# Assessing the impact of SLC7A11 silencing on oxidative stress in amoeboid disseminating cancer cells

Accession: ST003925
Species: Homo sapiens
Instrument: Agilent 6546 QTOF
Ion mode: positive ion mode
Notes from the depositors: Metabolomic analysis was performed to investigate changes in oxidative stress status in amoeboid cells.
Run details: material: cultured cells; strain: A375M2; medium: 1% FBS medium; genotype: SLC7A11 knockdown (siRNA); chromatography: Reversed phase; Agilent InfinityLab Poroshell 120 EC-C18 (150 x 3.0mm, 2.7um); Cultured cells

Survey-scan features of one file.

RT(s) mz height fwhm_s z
525 220.944 8.6e3 11 -
525 764.953 7.5e3 9 -
525 114.033 6.8e3 11 -
525 805.821 5.5e3 10 -
525 312.037 5.4e3 10 -
526 337.135 2.5e4 8 1
526 569.932 2.2e4 11 1
526 164.001 2.2e4 10 -
526 358.003 1.8e4 11 1
526 164.088 1.6e4 13 -
526 127.065 1.4e4 13 -
526 198.060 1.4e4 11 1
526 515.073 1.2e4 8 1
526 726.994 9.8e3 10 1
526 409.942 8.3e3 11 -
526 607.880 8.1e3 13 -
526 138.022 7.3e3 12 -
526 136.006 7.3e3 10 -
526 844.436 6.9e3 11 -
526 761.861 6.9e3 10 -
526 110.014 6.8e3 10 -
526 184.063 5.3e3 9 -
526 128.983 5.0e3 8 -
526 521.304 4.6e3 5 -
527 140.070 2.5e4 11 -
527 742.972 2.1e4 9 1
527 120.011 1.7e4 9 -
527 122.044 1.7e4 11 -
527 150.039 1.5e4 11 -
527 169.065 1.4e4 9 2
527 212.075 1.1e4 10 -
527 353.099 8.0e3 10 -
527 200.019 7.0e3 7 -
527 844.591 7.0e3 10 -
527 141.039 5.9e3 9 -
527 783.842 5.9e3 12 -
527 767.879 5.4e3 10 -
528 396.894 1.4e4 14 -
528 166.016 1.4e4 11 -
528 338.002 1.2e4 11 -
528 100.027 9.2e3 12 -
528 387.961 8.2e3 9 -
528 110.974 5.6e3 11 -
528 594.836 5.4e3 35 -
528 542.213 5.4e3 5 -
528 153.056 5.0e3 11 -
528 475.970 4.8e3 10 -
529 249.059 2.4e4 6 1
529 384.136 1.5e4 6 1
529 394.975 1.2e4 11 -
529 258.004 1.1e4 9 -
529 541.211 8.9e3 5 -
529 246.025 8.3e3 11 -
529 1013.111 7.5e3 5 -
529 314.180 6.6e3 8 -
529 614.025 5.6e3 7 -
529 562.088 5.4e3 6 -
529 1012.909 4.8e3 11 1
529 462.970 4.8e3 9 -
530 374.914 8.5e3 16 -
530 598.055 8.3e3 7 -
530 576.076 8.2e3 6 1
530 771.097 8.0e3 6 -
530 557.188 7.2e3 6 -
530 1013.319 7.2e3 10 -
530 205.472 5.6e3 13 -
530 227.078 5.1e3 6 -
530 844.260 4.9e3 13 3
530 462.964 4.8e3 9 -
530 1013.711 4.7e3 6 -
531 117.069 1.6e4 6 -
531 160.074 1.0e4 7 -
531 116.049 9.8e3 7 -
531 141.056 6.7e3 7 -
531 844.268 5.3e3 9 3
531 131.072 4.6e3 6 -
532 1013.118 6.5e3 9 -
532 724.087 6.4e3 9 -
532 419.006 6.2e3 5 -
532 103.053 5.6e3 7 -
532 224.905 4.7e3 44 -
533 406.169 2.3e4 7 1
534 247.073 4.9e3 4 -
535 216.122 6.2e3 6 -
536 140.949 1.2e4 21 -
536 213.122 1.1e4 6 -
536 357.070 1.0e4 6 -
536 319.134 9.9e3 5 -
536 473.167 9.5e3 15 1
537 374.902 1.3e4 25 -
537 117.930 1.3e4 19 -
537 648.750 5.1e3 34 -
538 143.081 9.1e3 6 -
538 169.132 8.8e3 6 -
538 374.918 6.1e3 6 -
538 124.075 4.9e3 5 -
539 265.114 1.8e4 4 -
539 198.140 1.6e4 8 -
539 287.095 1.4e4 5 -
539 457.042 1.3e4 6 -
539 155.117 1.0e4 5 -
539 215.137 9.5e3 6 -
539 281.079 6.7e3 5 -
539 479.023 5.9e3 5 -
539 100.038 5.8e3 7 -
539 144.101 4.8e3 5 -
540 428.826 2.5e4 21 -
540 231.119 1.1e4 5 1
540 100.075 7.2e3 7 -
541 128.070 1.2e4 7 -
541 246.933 1.2e4 21 -
541 372.869 8.8e3 20 -
541 136.061 5.7e3 21 -
542 196.916 1.3e4 21 -
542 136.930 9.2e3 20 -
542 158.095 7.7e3 7 -
542 110.008 6.3e3 18 -
542 236.908 5.9e3 40 -
542 409.202 5.3e3 11 -
542 224.886 4.8e3 18 -
543 211.143 6.7e3 18 -
543 218.909 6.3e3 21 -
543 197.922 4.8e3 17 -
544 218.938 1.3e4 22 -
544 441.786 9.9e3 8 2
544 626.769 7.4e3 19 -
544 302.890 6.6e3 21 -
544 176.979 6.6e3 12 -
544 882.563 5.3e3 7 1
544 327.200 5.2e3 6 -
545 450.808 1.1e4 21 -
545 588.822 9.1e3 60 -
545 223.140 7.3e3 9 -
545 118.946 7.3e3 18 -
545 304.885 7.0e3 20 -
545 410.815 7.0e3 21 -
545 102.942 6.5e3 20 -
545 216.897 5.4e3 11 -
546 230.889 5.7e3 21 -
546 278.905 5.6e3 20 -
546 127.072 5.1e3 15 -
547 198.939 2.1e4 21 1
547 180.929 2.0e4 21 1
547 298.869 1.7e4 19 -
547 239.966 1.1e4 21 1
547 282.891 7.9e3 19 -
547 200.928 7.0e3 21 -
547 414.838 6.5e3 21 -
547 233.890 5.0e3 16 -
547 174.877 4.9e3 49 -
548 578.362 1.4e4 6 1
548 599.386 1.3e4 7 1
548 227.174 9.5e3 8 -
548 109.942 8.5e3 21 -
548 604.789 7.4e3 21 -
549 126.935 1.3e4 20 -
549 396.884 7.3e3 11 -
550 100.111 5.4e3 8 -
551 124.075 9.8e3 6 -
552 212.039 5.5e3 4 -
553 363.160 1.2e4 8 1
553 183.015 8.0e3 15 -
553 174.023 4.9e3 14 -
554 128.001 1.7e4 16 -
554 193.093 1.0e4 6 -
554 339.084 1.0e4 6 -
554 524.009 6.4e3 4 -
554 303.060 5.5e3 14 -
555 238.092 1.4e4 13 -
555 124.060 1.0e4 15 -
555 107.048 8.4e3 5 -
555 380.957 8.4e3 15 -
555 287.083 8.3e3 13 -
555 102.090 7.9e3 7 -
555 732.012 7.2e3 8 -
555 488.131 7.1e3 6 -
555 142.015 6.8e3 16 -
555 333.071 6.2e3 14 -
556 127.065 2.2e4 16 -
556 165.053 1.1e4 6 -
556 112.006 8.9e3 15 -
556 654.769 7.0e3 13 -
556 507.075 6.8e3 13 -
556 348.054 6.4e3 14 -
556 704.020 5.6e3 9 -
556 664.092 5.5e3 5 -
556 455.118 5.2e3 21 -
556 545.997 4.6e3 12 -
557 396.895 2.0e4 15 -
557 351.090 1.5e4 5 -
557 310.106 1.5e4 13 -
557 599.881 1.5e4 13 -
557 681.169 1.4e4 6 -
557 440.859 1.3e4 14 -
557 846.207 9.6e3 6 1
557 112.977 8.7e3 15 -
557 120.080 8.3e3 6 -
557 282.082 8.2e3 13 -
557 521.036 7.5e3 5 -
557 516.130 6.4e3 4 -
557 472.163 5.9e3 6 -
557 539.981 5.8e3 13 1
557 1011.247 5.7e3 5 1
557 594.839 5.7e3 21 -
557 934.866 5.1e3 6 -
558 577.899 2.3e4 13 1
558 221.122 2.1e4 8 -
558 452.148 1.7e4 13 -
558 369.041 1.3e4 10 -
558 621.862 8.2e3 9 -
558 150.075 7.1e3 12 -
558 101.011 6.5e3 12 -
558 361.967 6.5e3 15 -
558 764.912 6.2e3 17 -
558 281.091 5.7e3 12 -
558 299.996 5.3e3 13 -
558 700.954 5.2e3 12 -
558 352.505 4.7e3 14 -
559 714.940 1.9e4 13 1
559 456.824 1.0e4 66 -
559 668.047 8.1e3 11 -
559 752.887 6.8e3 15 1
559 775.841 6.3e3 12 -
559 497.114 5.8e3 10 -
559 797.828 5.8e3 7 -
559 655.134 5.1e3 13 -
559 462.842 5.0e3 18 -
559 819.804 4.7e3 14 -
560 329.061 2.4e4 11 1
560 490.096 2.2e4 13 1
560 331.085 1.8e4 12 1
560 533.936 1.7e4 13 -
560 100.027 1.5e4 15 -
560 736.919 1.4e4 14 1
560 632.785 1.1e4 11 -
560 167.058 1.0e4 14 -
560 524.994 8.5e3 11 -
560 1013.225 7.1e3 6 -
560 720.947 7.0e3 12 1
560 409.180 6.8e3 6 -
560 719.981 6.8e3 13 -
560 753.859 6.7e3 14 -
560 420.855 6.6e3 17 -
560 738.031 6.4e3 13 -
560 846.697 6.3e3 9 -
560 381.941 6.1e3 11 -
560 934.860 5.9e3 11 -
560 524.018 5.8e3 11 -
560 956.843 5.5e3 13 -
560 328.075 5.3e3 10 -
560 808.748 5.3e3 18 -
560 758.911 5.3e3 15 -
560 813.790 5.2e3 13 -
560 557.896 4.8e3 16 -
561 555.916 2.3e4 14 -
561 682.035 2.2e4 12 1
561 182.020 2.2e4 15 -
561 418.877 2.0e4 14 -
561 265.101 2.0e4 13 1
561 365.968 1.8e4 15 -
561 571.883 1.2e4 15 -
561 610.804 1.0e4 49 -
561 524.004 9.4e3 13 1
561 534.080 8.7e3 8 -
561 474.117 8.2e3 11 -
561 593.863 8.1e3 16 -
561 698.964 7.1e3 11 -
561 732.015 7.1e3 8 -
561 791.807 7.0e3 14 -
561 531.006 6.8e3 12 -
561 189.041 6.2e3 13 -
561 699.118 6.0e3 9 -
561 747.846 5.3e3 15 -
561 344.042 5.2e3 13 -
561 722.933 5.0e3 12 -
561 912.877 4.9e3 13 -
561 616.820 4.9e3 20 -
561 609.830 4.7e3 17 -
562 401.937 2.2e4 16 1
562 363.991 2.0e4 14 1
562 496.112 1.6e4 13 -
562 621.864 9.5e3 15 -
562 599.386 9.0e3 8 1
562 572.993 8.4e3 13 1
562 453.151 8.1e3 11 -
562 661.151 7.8e3 13 -
562 769.825 7.8e3 11 -
562 704.010 7.4e3 15 -
562 797.822 6.4e3 15 -
562 560.959 6.4e3 15 -
562 341.040 6.4e3 11 -
562 550.999 6.4e3 12 -
562 192.031 6.3e3 13 -
562 786.899 6.0e3 15 -
562 487.043 5.6e3 10 -
562 373.946 5.5e3 14 -
562 605.896 5.4e3 12 -
562 615.847 4.8e3 15 -
562 978.827 4.8e3 11 -
562 780.883 4.7e3 15 -
563 506.072 2.3e4 13 -
563 544.993 2.3e4 14 -
563 202.923 2.1e4 22 -
563 407.954 2.0e4 14 -
563 138.029 1.7e4 16 -
563 512.089 1.5e4 14 -
563 566.976 1.4e4 15 -
563 677.128 9.7e3 13 -
563 332.075 9.7e3 14 -
563 143.996 9.5e3 15 -
563 253.540 7.8e3 4 -
563 758.901 6.9e3 15 -
563 155.153 6.0e3 8 -
563 742.928 5.4e3 13 -
563 339.963 5.3e3 14 -
563 671.111 5.3e3 13 -
563 198.961 4.9e3 97 -
563 710.020 4.7e3 15 -
564 168.050 1.5e4 17 -
564 316.210 1.1e4 6 -
564 275.144 8.1e3 6 -
564 124.042 5.7e3 17 -
565 212.039 8.2e3 5 -
566 114.091 2.0e4 8 -
567 187.096 5.1e3 4 -
568 377.143 6.3e3 6 -
569 407.186 1.5e4 7 1
569 351.091 7.1e3 5 -
569 315.012 6.4e3 4 -
570 521.036 7.7e3 6 -
570 119.048 6.7e3 5 -
570 120.044 6.1e3 6 -
571 107.048 2.4e4 6 -
571 165.053 2.1e4 6 -
571 251.101 1.5e4 6 -
571 123.043 1.2e4 6 -
571 134.059 1.0e4 6 -
572 696.534 2.3e4 6 1
572 214.926 1.6e4 16 -
572 359.762 1.2e4 5 2
572 158.968 6.9e3 11 -
572 948.077 5.2e3 13 -
573 195.112 1.4e4 9 -
573 249.156 1.4e4 25 -
573 370.158 1.3e4 6 -
573 453.207 5.6e3 7 -
573 169.132 5.1e3 6 -
573 1145.992 4.8e3 15 -
574 432.278 1.1e4 6 -
574 810.039 8.8e3 13 1
574 287.096 7.3e3 6 -
574 155.117 7.3e3 7 -
574 143.081 7.0e3 10 -
574 457.042 5.4e3 5 -
574 247.105 4.9e3 6 -
575 305.097 1.2e4 12 -
575 624.128 7.7e3 14 1
575 320.120 7.3e3 6 -
575 800.089 7.2e3 15 -
575 775.096 6.0e3 14 1
575 110.059 4.7e3 7 -
576 948.055 1.7e4 13 -
576 778.107 1.4e4 15 -
576 297.086 1.1e4 6 -
576 133.031 1.1e4 5 -
576 128.070 9.7e3 11 -
576 290.580 9.3e3 12 -
576 300.070 9.0e3 12 2
576 599.137 7.7e3 13 1
576 386.550 6.6e3 12 2
576 227.101 6.4e3 6 -
576 954.075 6.1e3 13 1
576 567.359 4.7e3 4 -
577 246.168 2.0e4 5 -
577 209.091 1.8e4 11 1
577 255.096 1.4e4 12 1
577 970.033 9.7e3 14 1
577 307.098 8.0e3 12 -
577 416.110 7.1e3 13 1
577 421.165 5.9e3 9 -
577 204.038 5.1e3 17 -
577 358.105 5.1e3 14 -
578 267.078 2.3e4 12 1
578 287.068 1.9e4 12 1
578 455.157 1.7e4 12 1
578 794.072 1.6e4 15 1
578 340.257 1.5e4 7 1
578 212.036 1.2e4 11 -
578 756.118 1.1e4 12 1
578 1137.337 1.1e4 9 1
578 1115.356 9.8e3 9 1
578 986.001 7.8e3 13 1
578 275.566 7.6e3 14 -
578 954.065 7.6e3 12 1
578 169.096 6.5e3 7 -
578 272.183 6.3e3 4 -
578 278.905 5.1e3 61 -
579 602.146 2.4e4 14 1
579 261.089 1.3e4 7 -
579 405.523 1.2e4 14 2
